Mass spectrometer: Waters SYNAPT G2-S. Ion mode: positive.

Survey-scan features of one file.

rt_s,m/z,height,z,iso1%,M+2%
652,603.522,5.1e2,-,-,-
652,797.746,4.2e2,-,-,-
652,775.626,4.2e2,1,77,-
652,468.389,4.0e2,-,-,-
652,512.380,3.9e2,-,-,-
652,895.715,3.6e2,-,-,-
653,716.477,1.2e3,-,-,-
653,227.200,1.2e3,-,-,-
653,792.581,4.8e2,-,-,-
653,744.530,4.3e2,-,-,-
653,588.558,4.2e2,-,-,-
653,769.706,4.0e2,-,-,-
653,828.652,3.8e2,-,-,-
653,882.693,3.8e2,-,-,-
653,230.140,3.8e2,-,-,-
654,694.545,6.1e3,1,44,-
654,655.475,1.5e3,1,36,-
654,671.449,1.4e3,1,46,24
654,677.438,1.3e3,1,38,-
654,587.547,7.4e2,1,60,-
654,565.566,6.9e2,1,46,-
654,700.500,5.6e2,-,-,-
654,898.772,4.8e2,-,-,-
654,557.406,4.5e2,-,-,-
654,258.282,4.0e2,-,-,-
654,864.665,3.6e2,-,-,-
655,650.519,1.8e3,1,36,-
655,884.669,1.2e3,-,-,-
655,661.463,8.5e2,-,-,-
655,656.493,5.4e2,-,-,-
655,579.663,5.1e2,-,-,-
655,827.646,4.3e2,-,-,-
655,527.428,3.8e2,-,-,-
655,556.443,3.7e2,-,-,-
656,703.452,1.4e3,-,-,-
656,687.478,5.8e2,-,-,-
656,505.446,5.4e2,-,-,-
656,522.468,5.3e2,-,-,-
656,523.477,5.1e2,-,-,-
656,789.596,5.1e2,-,-,-
656,335.125,4.2e2,-,-,-
656,727.539,3.7e2,-,-,-
656,839.631,3.6e2,-,-,-
657,796.737,9.3e2,-,-,-
657,719.527,7.2e2,-,-,-
657,656.479,6.1e2,-,-,-
657,301.075,5.1e2,-,-,-
657,782.724,4.8e2,-,-,-
658,578.659,1.1e3,-,-,-
658,964.765,8.3e2,1,51,-
658,151.097,4.3e2,-,-,-
658,665.388,3.6e2,-,-,-
659,611.449,7.8e2,1,55,-
659,726.539,6.3e2,-,-,-
659,732.523,6.0e2,-,-,-
659,815.598,5.3e2,-,-,-
659,672.454,4.4e2,-,-,-
659,702.534,4.2e2,-,-,-
659,912.663,3.6e2,-,-,-
660,714.590,6.4e2,1,42,-
660,870.653,6.3e2,-,-,-
660,813.598,5.4e2,-,-,-
660,103.956,4.9e2,-,-,-
660,606.464,3.7e2,-,-,-
661,664.509,2.6e3,2,81,-
661,745.537,6.6e2,1,54,-
661,714.583,5.6e2,1,48,-
661,627.426,5.6e2,1,55,-
661,840.645,5.5e2,-,-,-
661,533.315,4.1e2,-,-,-
661,383.314,3.7e2,-,-,-
663,758.220,1.4e3,1,66,-
663,429.239,1.2e3,-,-,-
663,470.331,1.2e3,-,-,-
663,720.525,8.8e2,-,-,-
663,794.721,7.4e2,-,-,-
663,795.724,6.0e2,-,-,-
663,544.456,5.7e2,-,-,-
663,698.592,5.6e2,-,-,-
663,919.705,5.4e2,-,-,-
663,816.653,4.7e2,-,-,-
663,557.410,4.6e2,-,-,-
663,813.632,4.5e2,-,-,-
663,240.232,4.5e2,-,-,-
663,823.755,4.4e2,-,-,-
663,830.665,4.2e2,-,-,-
663,583.403,4.2e2,-,-,-
663,872.767,4.2e2,-,-,-
663,393.297,4.2e2,-,-,-
663,799.678,4.1e2,1,81,-
663,195.122,4.0e2,-,-,-
663,787.584,4.0e2,-,-,-
663,865.675,3.5e2,-,-,-
663,705.543,3.5e2,-,-,-
663,754.689,3.5e2,-,-,-
664,796.613,2.9e3,1,69,-
664,368.425,4.2e2,-,-,-
664,668.616,3.8e2,-,-,-
664,271.060,3.8e2,-,-,-
664,720.534,3.8e2,-,-,-
